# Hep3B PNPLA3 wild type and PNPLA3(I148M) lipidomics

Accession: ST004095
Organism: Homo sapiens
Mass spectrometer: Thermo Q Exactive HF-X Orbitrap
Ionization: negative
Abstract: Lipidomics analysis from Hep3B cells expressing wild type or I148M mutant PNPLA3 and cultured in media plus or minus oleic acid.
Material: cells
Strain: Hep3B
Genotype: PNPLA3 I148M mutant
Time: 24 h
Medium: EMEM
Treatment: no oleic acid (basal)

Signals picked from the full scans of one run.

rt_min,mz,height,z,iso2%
0.66,210.884,6.3e4,-,-
0.71,212.881,4.6e4,-,-
0.83,222.978,3.6e5,-,-
0.83,205.839,3.5e5,-,-
0.83,215.868,9.4e4,-,-
0.83,221.981,9.1e4,-,-
0.83,217.865,6.8e4,-,-
0.86,384.935,3.1e5,1,-
0.86,267.073,2.6e5,1,-
0.86,306.919,1.4e5,-,-
0.86,238.931,1.3e5,-,-
0.86,243.062,1.1e5,-,-
0.86,231.992,8.7e4,-,-
0.86,332.922,7.6e4,-,-
0.86,217.976,7.2e4,-,-
0.86,289.068,6.8e4,-,-
0.86,510.881,6.5e4,-,-
0.86,442.894,5.7e4,-,-
0.86,374.907,5.7e4,-,-
0.86,578.869,5.6e4,-,-
0.86,240.928,4.8e4,-,-
0.86,308.916,4.3e4,-,-
0.88,452.922,1.5e5,-,-
0.88,520.910,1.3e5,1,-
0.88,369.044,1.2e5,1,-
0.88,226.966,1.0e5,-,-
0.88,202.928,1.0e5,-,-
0.88,656.885,8.9e4,-,-
0.88,298.943,7.9e4,-,-
0.88,264.934,7.9e4,-,-
0.88,214.048,7.8e4,-,-
0.88,310.931,5.7e4,-,-
0.88,213.015,5.5e4,-,-
0.88,724.873,5.0e4,-,-
0.88,468.896,4.2e4,-,-
0.88,400.909,4.2e4,-,-
0.88,604.871,4.0e4,-,-
0.90,312.095,1.4e5,-,-
0.90,588.897,1.2e5,-,-
0.90,249.022,5.4e4,-,-
0.90,226.994,4.1e4,-,-
0.90,242.005,4.0e4,-,-
0.91,242.943,1.7e5,-,-
0.91,248.902,1.4e5,1,8
0.91,213.055,5.1e4,-,-
0.91,259.097,4.3e4,-,-
0.93,251.096,7.2e4,-,-
0.93,220.877,5.3e4,-,-
0.93,239.092,4.5e4,-,-
0.94,351.124,1.2e5,1,-
0.94,335.129,8.0e4,1,-
0.94,238.072,6.9e4,-,-
0.94,257.082,6.7e4,-,-
0.94,211.076,5.1e4,-,-
0.94,216.879,4.6e4,-,-
0.96,411.160,3.7e5,1,4
0.96,447.134,2.5e5,1,6
0.96,517.202,1.7e5,1,8
0.96,333.113,1.6e5,1,-
0.96,922.481,1.1e5,1,21
0.96,623.244,8.7e4,1,-
0.96,222.878,8.3e4,-,-
0.96,439.155,5.5e4,1,-
0.96,219.878,4.9e4,-,-
0.96,357.055,4.4e4,-,-
0.96,224.880,4.4e4,-,-
0.96,441.171,4.3e4,1,38
0.96,729.287,4.2e4,1,-
0.96,214.452,3.9e4,-,-
0.96,304.109,3.9e4,-,-
0.96,331.224,3.8e4,-,-
0.97,242.176,2.1e5,1,-
0.97,419.111,1.4e5,1,-
0.97,211.097,1.2e5,-,-
0.97,543.073,1.2e5,1,-
0.97,525.153,9.1e4,1,-
0.97,229.087,6.3e4,1,-
0.97,435.172,5.0e4,-,-
0.99,473.182,4.8e4,-,-
0.99,266.989,4.1e4,-,-
1.00,491.192,1.6e5,1,-
1.00,445.186,4.6e4,1,-
1.00,285.077,4.3e4,-,-
1.00,329.233,4.1e4,1,-
1.00,446.906,3.9e4,-,-
1.02,295.155,1.1e5,1,-
1.07,505.049,4.1e4,1,-
1.07,253.144,3.8e4,-,-
1.08,433.140,2.7e5,1,5
1.08,258.077,6.9e4,-,-
1.10,423.163,1.0e5,1,-
1.12,212.881,1.2e5,-,-
1.12,401.179,4.7e4,1,-
1.13,293.176,3.1e5,1,3
1.13,210.884,1.7e5,-,-
1.13,365.107,4.3e4,-,-
1.13,224.803,4.1e4,-,-
1.16,239.067,5.1e4,-,-
1.18,297.153,3.0e5,1,6
1.18,239.129,1.7e5,1,-
1.18,236.105,6.7e4,-,-
1.18,221.154,5.1e4,-,-
1.21,387.156,4.1e4,-,-
1.21,236.141,4.1e4,-,-
1.22,356.075,1.3e5,1,-
1.22,387.286,1.3e5,1,-
1.27,308.075,1.9e5,1,-
1.33,293.139,8.9e4,1,-
1.35,353.200,2.2e5,1,6
1.35,433.140,2.0e5,1,5
1.35,388.155,1.8e5,-,-
1.40,397.226,1.1e5,-,-
1.40,502.148,8.4e4,-,-
1.40,280.155,7.1e4,-,-
1.42,389.159,4.3e4,1,-
1.43,441.252,5.2e4,-,-
1.49,315.254,4.1e4,-,-
1.51,233.154,4.7e4,1,-
1.54,586.315,4.3e4,1,-
1.57,619.289,1.3e5,1,9
1.57,498.262,1.1e5,1,-
1.57,481.257,7.2e4,1,-
1.62,415.318,4.9e4,1,-
1.64,353.200,3.1e5,1,5
1.64,221.154,5.3e4,1,-
1.70,397.226,1.7e5,1,-
1.73,452.278,6.2e4,1,-
1.75,441.252,9.6e4,1,-
1.77,424.247,1.5e5,1,-
1.77,391.285,1.1e5,1,-
1.78,339.200,1.9e5,1,-
1.78,612.331,6.0e4,1,-
1.78,485.279,5.7e4,1,-
1.81,524.278,3.1e5,1,7
1.81,507.272,4.2e4,1,-
1.86,250.145,1.1e5,1,-
1.88,588.330,1.4e5,1,-
1.88,478.294,9.5e4,1,-
1.92,564.330,9.3e4,1,-
1.94,552.273,7.2e4,1,-
1.96,471.267,9.3e4,1,-
1.96,476.278,8.7e4,1,-
2.07,528.273,8.3e4,1,-
2.08,483.273,2.8e5,1,5
2.08,378.153,4.8e4,-,-
2.10,526.315,2.0e5,1,7
2.14,264.160,1.8e5,1,-
2.14,337.205,1.6e5,1,-
2.14,438.262,6.8e4,1,-
2.19,597.304,7.0e4,1,-
2.22,502.294,4.4e4,1,-
2.24,552.331,1.0e5,1,-
2.25,451.125,8.7e4,1,-
2.27,464.278,8.8e4,1,-
2.32,590.346,4.6e4,1,-
2.37,381.231,1.0e5,1,-
2.43,699.381,6.3e4,-,-
2.46,495.188,3.3e5,1,12
2.46,381.195,5.6e4,1,-
2.46,535.304,4.4e4,-,-
2.47,473.282,3.6e5,1,5
2.49,425.258,9.4e4,-,-
2.49,210.969,7.9e4,-,-
2.52,812.280,3.8e4,-,-
2.53,670.288,8.7e4,-,-
2.53,744.292,5.1e4,-,-
2.55,676.305,8.9e4,-,-
2.55,540.108,5.7e4,-,-
2.56,608.318,3.5e5,1,-
2.56,441.247,1.3e5,-,-
2.56,544.010,6.0e4,-,-
2.56,536.687,5.5e4,-,-
2.58,249.963,1.4e5,-,-
2.58,1035.662,9.8e4,1,-
2.58,540.562,8.7e4,-,-
2.58,401.082,5.0e4,-,-
2.58,256.955,5.0e4,-,-
2.58,344.979,4.9e4,-,-
2.59,299.919,2.3e5,-,-
2.59,255.233,1.2e5,-,-
2.59,947.611,1.2e5,1,-
2.61,376.067,6.2e4,-,-
2.61,608.357,5.2e4,-,-
2.61,212.964,4.5e4,-,-
2.62,520.265,2.1e5,1,-
2.62,321.210,1.0e5,-,-
2.62,314.112,8.7e4,-,-
2.62,348.954,5.8e4,-,-
2.62,453.300,5.7e4,-,-
2.62,407.168,5.4e4,-,-
2.62,302.829,5.2e4,-,-
2.64,515.262,1.1e5,-,-
2.64,430.069,5.2e4,-,-
2.65,232.986,2.1e5,-,-
2.65,275.076,8.5e4,-,-
2.65,1068.723,7.2e4,-,-
2.65,301.100,4.6e4,-,-
2.67,373.259,6.5e4,-,-
2.70,512.363,9.4e4,-,-
2.70,634.334,7.2e4,-,-
